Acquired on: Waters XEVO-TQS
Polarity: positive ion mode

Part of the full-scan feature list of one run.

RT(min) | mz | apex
6.95 | 543.981 | 1.3e8
6.95 | 543.917 | 1.3e8
6.95 | 543.853 | 1.3e8
6.95 | 543.789 | 1.3e8
6.95 | 543.725 | 1.3e8
6.95 | 543.661 | 1.3e8
6.95 | 521.830 | 1.3e8
6.95 | 521.702 | 1.3e8
6.95 | 521.638 | 1.3e8
6.95 | 521.574 | 1.3e8
6.95 | 521.510 | 1.3e8
6.95 | 521.445 | 1.3e8
6.95 | 521.381 | 1.3e8
6.95 | 521.318 | 1.3e8
6.95 | 521.253 | 1.3e8
6.95 | 543.213 | 1.3e8
6.95 | 587.132 | 1.3e8
6.95 | 520.997 | 1.3e8
6.95 | 521.894 | 1.3e8
6.95 | 521.766 | 1.3e8
6.95 | 542.893 | 1.3e8
6.95 | 520.933 | 1.3e8
6.95 | 520.869 | 1.3e8
6.95 | 544.173 | 1.2e8
6.98 | 499.742 | 1.3e8
6.98 | 499.678 | 1.3e8
6.98 | 499.614 | 1.3e8
6.98 | 499.550 | 1.3e8
6.98 | 499.486 | 1.3e8
6.98 | 499.422 | 1.3e8
6.98 | 499.358 | 1.3e8
6.98 | 499.294 | 1.3e8
6.98 | 499.230 | 1.3e8
6.98 | 499.101 | 1.3e8
6.98 | 499.037 | 1.3e8
6.98 | 498.909 | 1.3e8
6.98 | 847.946 | 1.3e8
6.98 | 849.674 | 1.3e8
6.98 | 849.610 | 1.3e8
6.98 | 849.546 | 1.3e8
6.98 | 849.482 | 1.3e8
6.98 | 849.418 | 1.3e8
6.98 | 849.354 | 1.3e8
6.98 | 849.290 | 1.3e8
6.98 | 849.226 | 1.3e8
6.98 | 849.162 | 1.3e8
6.98 | 849.034 | 1.3e8
6.98 | 848.970 | 1.3e8
6.98 | 848.906 | 1.3e8
6.98 | 848.842 | 1.3e8
6.98 | 848.778 | 1.3e8
6.98 | 848.714 | 1.3e8
6.98 | 848.650 | 1.3e8
6.98 | 848.010 | 1.3e8
6.98 | 849.098 | 1.3e8
6.98 | 805.566 | 1.3e8
6.98 | 805.246 | 1.3e8
6.98 | 805.118 | 1.3e8
6.98 | 498.973 | 1.3e8
6.98 | 849.738 | 1.3e8
6.98 | 847.882 | 1.0e8
7.02 | 359.398 | 1.3e8
7.02 | 760.561 | 1.3e8
7.02 | 760.497 | 1.3e8
7.02 | 760.433 | 1.3e8
7.02 | 760.369 | 1.3e8
7.02 | 760.305 | 1.3e8
7.02 | 760.241 | 1.3e8
7.02 | 760.177 | 1.3e8
7.02 | 804.286 | 1.3e8
7.02 | 804.222 | 1.3e8
7.02 | 804.158 | 1.3e8
7.02 | 804.094 | 1.3e8
7.02 | 804.030 | 1.3e8
7.02 | 803.966 | 1.3e8
7.02 | 803.902 | 1.3e8
7.02 | 760.113 | 1.3e8
7.02 | 760.049 | 1.3e8
7.02 | 804.350 | 1.3e8
7.02 | 804.414 | 1.3e8
7.02 | 805.630 | 1.3e8
7.02 | 805.502 | 1.3e8
7.02 | 805.438 | 1.3e8
7.02 | 805.374 | 1.3e8
7.02 | 805.310 | 1.3e8
7.02 | 805.182 | 1.3e8
7.02 | 804.990 | 1.3e8
7.02 | 804.926 | 1.3e8
7.02 | 804.862 | 1.3e8
7.02 | 804.798 | 1.3e8
7.02 | 804.734 | 1.3e8
7.02 | 804.670 | 1.3e8
7.02 | 804.606 | 1.3e8
7.02 | 804.542 | 1.3e8
7.02 | 804.478 | 1.3e8
7.02 | 805.054 | 1.3e8
7.02 | 805.694 | 1.3e8
7.02 | 805.758 | 1.3e8
7.02 | 849.802 | 1.2e8
7.05 | 361.319 | 1.3e8
7.09 | 144.760 | 1.3e8
7.09 | 144.824 | 1.3e8
7.09 | 144.888 | 1.3e8
7.09 | 144.952 | 1.3e8
7.09 | 145.016 | 1.3e8
7.09 | 145.080 | 1.3e8
7.09 | 145.208 | 1.3e8
7.12 | 358.438 | 1.3e8
7.12 | 144.632 | 1.3e8
7.12 | 144.696 | 1.3e8
7.22 | 359.462 | 1.3e8
7.22 | 361.383 | 1.3e8
7.22 | 360.422 | 1.3e8
7.22 | 678.553 | 1.3e8
7.26 | 502.047 | 1.3e8
7.26 | 501.983 | 1.3e8
7.26 | 501.918 | 1.3e8
7.26 | 502.111 | 1.3e8
7.26 | 502.623 | 1.3e8
7.26 | 502.559 | 1.3e8
7.26 | 502.495 | 1.3e8
7.26 | 502.431 | 1.3e8
7.26 | 502.367 | 1.3e8
7.26 | 502.303 | 1.3e8
7.26 | 502.239 | 1.3e8
7.26 | 502.175 | 1.3e8
7.26 | 546.606 | 1.3e8
7.26 | 546.542 | 1.3e8
7.26 | 546.478 | 1.3e8
7.26 | 546.414 | 1.3e8
7.26 | 546.350 | 1.3e8
7.26 | 546.286 | 1.3e8
7.26 | 546.222 | 1.3e8
7.26 | 546.158 | 1.3e8
7.26 | 546.094 | 1.3e8
7.26 | 546.030 | 1.3e8
7.26 | 253.748 | 1.3e8
7.26 | 252.276 | 1.3e8
7.26 | 252.212 | 1.3e8
7.26 | 252.147 | 1.3e8
7.26 | 252.083 | 1.3e8
7.26 | 252.019 | 1.3e8
7.26 | 251.955 | 1.3e8
7.26 | 251.891 | 1.3e8
7.26 | 251.827 | 1.3e8
7.26 | 251.699 | 1.3e8
7.26 | 251.635 | 1.3e8
7.26 | 251.571 | 1.3e8
7.26 | 251.507 | 1.3e8
7.26 | 253.812 | 1.3e8
7.26 | 254.197 | 1.3e8
7.26 | 254.132 | 1.3e8
7.26 | 254.068 | 1.3e8
7.26 | 254.004 | 1.3e8
7.26 | 253.940 | 1.3e8
7.26 | 359.526 | 1.3e8
7.26 | 362.279 | 1.3e8
7.26 | 362.215 | 1.3e8
7.26 | 362.151 | 1.3e8
7.26 | 362.087 | 1.3e8
7.26 | 362.023 | 1.3e8
7.26 | 361.959 | 1.3e8
7.26 | 361.895 | 1.3e8
7.26 | 361.831 | 1.3e8
7.26 | 361.767 | 1.3e8
7.26 | 361.703 | 1.3e8
7.26 | 361.639 | 1.3e8
7.26 | 361.575 | 1.3e8
7.26 | 361.447 | 1.3e8
7.26 | 362.856 | 1.3e8
7.26 | 458.318 | 1.3e8
7.26 | 458.190 | 1.3e8
7.26 | 363.112 | 1.3e8
7.26 | 362.919 | 1.3e8
7.26 | 359.974 | 1.3e8
7.26 | 359.910 | 1.3e8
7.26 | 359.846 | 1.3e8
7.26 | 359.782 | 1.3e8
7.26 | 359.718 | 1.3e8
7.26 | 359.654 | 1.3e8
7.26 | 359.590 | 1.3e8
7.26 | 360.038 | 1.3e8
7.26 | 360.358 | 1.3e8
7.26 | 360.294 | 1.3e8
7.26 | 360.230 | 1.3e8
7.26 | 360.166 | 1.3e8
7.26 | 360.102 | 1.3e8
7.26 | 251.763 | 1.3e8
7.26 | 590.013 | 1.3e8
7.26 | 590.525 | 1.3e8
7.26 | 590.397 | 1.3e8
7.26 | 590.333 | 1.3e8
7.26 | 590.269 | 1.3e8
7.26 | 590.205 | 1.3e8
7.26 | 590.141 | 1.3e8
7.26 | 590.077 | 1.3e8
7.26 | 590.461 | 1.3e8
7.26 | 570.871 | 1.3e8
7.26 | 570.935 | 1.3e8
7.26 | 570.999 | 1.3e8
7.26 | 571.319 | 1.3e8
7.26 | 572.471 | 1.3e8
7.26 | 572.407 | 1.3e8
7.26 | 570.807 | 1.3e8
7.26 | 634.443 | 1.3e8
7.26 | 634.379 | 1.3e8
7.26 | 634.315 | 1.3e8
7.26 | 634.251 | 1.3e8
7.26 | 570.742 | 1.3e8
7.26 | 634.635 | 1.3e8
7.26 | 634.571 | 1.3e8
7.26 | 634.507 | 1.3e8
7.26 | 362.599 | 1.3e8
7.26 | 253.876 | 1.3e8
7.26 | 634.187 | 1.3e8
7.26 | 362.727 | 1.3e8
7.26 | 634.123 | 1.3e8
7.26 | 458.382 | 1.3e8
7.26 | 634.699 | 1.3e8
7.26 | 362.791 | 1.3e8
7.26 | 571.063 | 1.3e8
7.26 | 253.684 | 1.3e8
7.26 | 362.343 | 1.3e8
7.26 | 363.176 | 1.3e8
7.26 | 458.126 | 1.3e8
7.26 | 634.059 | 1.3e8
7.26 | 458.446 | 1.3e8
7.26 | 252.340 | 1.3e8
7.26 | 458.062 | 1.3e8
7.26 | 362.663 | 1.3e8
7.26 | 457.998 | 1.3e8
7.26 | 253.620 | 1.3e8
7.26 | 458.254 | 1.3e8
7.26 | 362.407 | 1.3e8
7.26 | 362.471 | 1.3e8
7.26 | 458.510 | 1.3e8
7.26 | 457.934 | 1.3e8
7.26 | 251.443 | 1.3e8
7.26 | 571.191 | 1.3e8
7.26 | 253.556 | 1.3e8
7.26 | 363.240 | 1.3e8
7.26 | 254.261 | 1.2e8
7.26 | 362.535 | 1.2e8
7.26 | 546.798 | 1.2e8
7.26 | 634.763 | 1.2e8
7.26 | 458.574 | 1.1e8
7.26 | 363.304 | 1.1e8
7.26 | 634.827 | 1.0e8
7.26 | 253.492 | 9.8e7
7.26 | 254.325 | 9.2e7
7.26 | 252.404 | 8.1e7
7.26 | 363.368 | 7.9e7
7.29 | 571.447 | 1.3e8
7.29 | 571.511 | 1.3e8
7.29 | 571.575 | 1.3e8
7.29 | 571.383 | 1.3e8
7.29 | 572.215 | 1.3e8
7.29 | 572.151 | 1.3e8
7.29 | 572.087 | 1.3e8
7.29 | 572.023 | 1.3e8
7.29 | 572.279 | 1.3e8
7.29 | 571.959 | 1.3e8
7.29 | 571.895 | 1.3e8
7.29 | 571.831 | 1.3e8
7.29 | 571.767 | 1.3e8
7.29 | 571.703 | 1.3e8
7.29 | 571.639 | 1.3e8
7.29 | 572.343 | 1.3e8
7.29 | 570.358 | 1.3e8
7.29 | 570.294 | 1.3e8
7.29 | 570.230 | 1.3e8
7.29 | 570.166 | 1.3e8
7.29 | 570.102 | 1.3e8
7.29 | 570.038 | 1.3e8
7.29 | 569.974 | 1.3e8
7.29 | 569.910 | 1.3e8
7.29 | 569.846 | 1.3e8
7.29 | 569.782 | 1.3e8
7.29 | 569.718 | 1.3e8
7.29 | 569.398 | 1.3e8
7.29 | 569.654 | 1.3e8
7.29 | 569.590 | 1.3e8
7.29 | 569.526 | 1.3e8
7.29 | 569.462 | 1.3e8
7.29 | 570.422 | 1.3e8
7.29 | 570.678 | 1.3e8
7.29 | 570.614 | 1.3e8
7.29 | 570.550 | 1.3e8
7.29 | 570.486 | 1.3e8
7.32 | 526.247 | 8.6e7
7.32 | 526.311 | 8.6e7
7.32 | 526.375 | 8.6e7
7.32 | 526.439 | 8.5e7
7.32 | 526.119 | 8.4e7
7.32 | 526.183 | 8.1e7
7.36 | 482.263 | 9.6e7
7.36 | 482.199 | 9.1e7
7.36 | 482.391 | 9.0e7
7.36 | 482.327 | 8.9e7
7.36 | 482.455 | 8.9e7
7.36 | 482.519 | 8.2e7
7.36 | 482.135 | 8.0e7
7.36 | 482.071 | 8.0e7
7.36 | 482.583 | 7.9e7
7.43 | 595.839 | 1.3e8
7.43 | 595.775 | 1.3e8
7.43 | 574.200 | 1.3e8
7.43 | 574.136 | 1.3e8
7.43 | 574.072 | 1.3e8
7.43 | 574.008 | 1.3e8
7.43 | 573.944 | 1.3e8
7.43 | 573.880 | 1.3e8
7.43 | 573.815 | 1.3e8
7.43 | 573.752 | 1.3e8
7.43 | 573.688 | 1.3e8
7.43 | 573.623 | 1.3e8
7.43 | 573.559 | 1.3e8
7.43 | 573.495 | 1.3e8
7.43 | 573.367 | 1.3e8
7.43 | 573.303 | 1.3e8
7.43 | 573.239 | 1.3e8
7.43 | 573.175 | 1.3e8
7.46 | 573.431 | 1.3e8
7.46 | 628.361 | 9.8e7
7.46 | 628.425 | 9.6e7
7.46 | 628.489 | 9.5e7
7.46 | 628.553 | 8.8e7
7.46 | 628.105 | 8.3e7
7.49 | 584.379 | 1.0e8
7.49 | 584.251 | 1.0e8
7.49 | 584.443 | 9.9e7
7.49 | 584.187 | 9.5e7
7.49 | 584.507 | 9.3e7
7.49 | 584.571 | 8.9e7
7.49 | 584.635 | 8.7e7
7.49 | 584.059 | 8.2e7
7.53 | 688.412 | 1.3e8
7.53 | 688.220 | 1.3e8
7.53 | 732.777 | 1.3e8
7.53 | 731.881 | 1.2e8
7.53 | 540.332 | 1.2e8
7.53 | 540.204 | 1.1e8
7.53 | 540.268 | 1.1e8
7.53 | 540.140 | 1.1e8
7.53 | 584.315 | 1.0e8
7.53 | 540.588 | 9.7e7
7.53 | 584.123 | 9.2e7
7.53 | 540.652 | 9.2e7
7.56 | 361.383 | 1.3e8
7.56 | 360.422 | 1.3e8
7.56 | 540.396 | 1.1e8
7.56 | 540.524 | 1.1e8
7.56 | 540.460 | 1.1e8
7.56 | 540.076 | 1.0e8
7.56 | 496.541 | 1.0e8
7.56 | 496.412 | 1.0e8
7.56 | 496.284 | 1.0e8
7.56 | 496.220 | 9.8e7
7.56 | 496.348 | 9.8e7
7.56 | 496.156 | 9.6e7
7.56 | 540.012 | 9.3e7
7.56 | 496.092 | 8.8e7
7.56 | 496.605 | 8.5e7
7.56 | 496.028 | 8.4e7
7.56 | 495.964 | 7.8e7
7.56 | 539.948 | 7.7e7
7.60 | 496.477 | 9.9e7
7.66 | 642.190 | 8.0e7
7.66 | 642.382 | 8.0e7
7.66 | 642.510 | 7.7e7
7.70 | 360.422 | 1.3e8
7.70 | 598.272 | 8.5e7
7.70 | 598.528 | 8.4e7
7.70 | 598.400 | 8.2e7
7.70 | 598.336 | 8.2e7
7.70 | 598.208 | 8.2e7
7.70 | 598.464 | 8.2e7
7.70 | 598.144 | 8.1e7
7.70 | 598.592 | 7.9e7
7.97 | 361.383 | 1.3e8
7.97 | 359.910 | 1.3e8
7.97 | 359.526 | 1.3e8
8.14 | 361.447 | 1.3e8
8.14 | 359.654 | 1.3e8
8.14 | 359.590 | 1.3e8
8.17 | 360.038 | 1.3e8
8.17 | 359.974 | 1.3e8
8.17 | 359.910 | 1.3e8
8.17 | 359.846 | 1.3e8
8.17 | 359.782 | 1.3e8
8.17 | 359.526 | 1.3e8
8.21 | 363.048 | 1.3e8
8.21 | 362.984 | 1.3e8
8.21 | 360.102 | 1.3e8
8.21 | 654.930 | 8.1e7
8.21 | 654.866 | 7.9e7
8.24 | 144.952 | 1.3e8
8.28 | 144.696 | 1.3e8
8.28 | 144.760 | 1.3e8
8.28 | 145.080 | 1.3e8
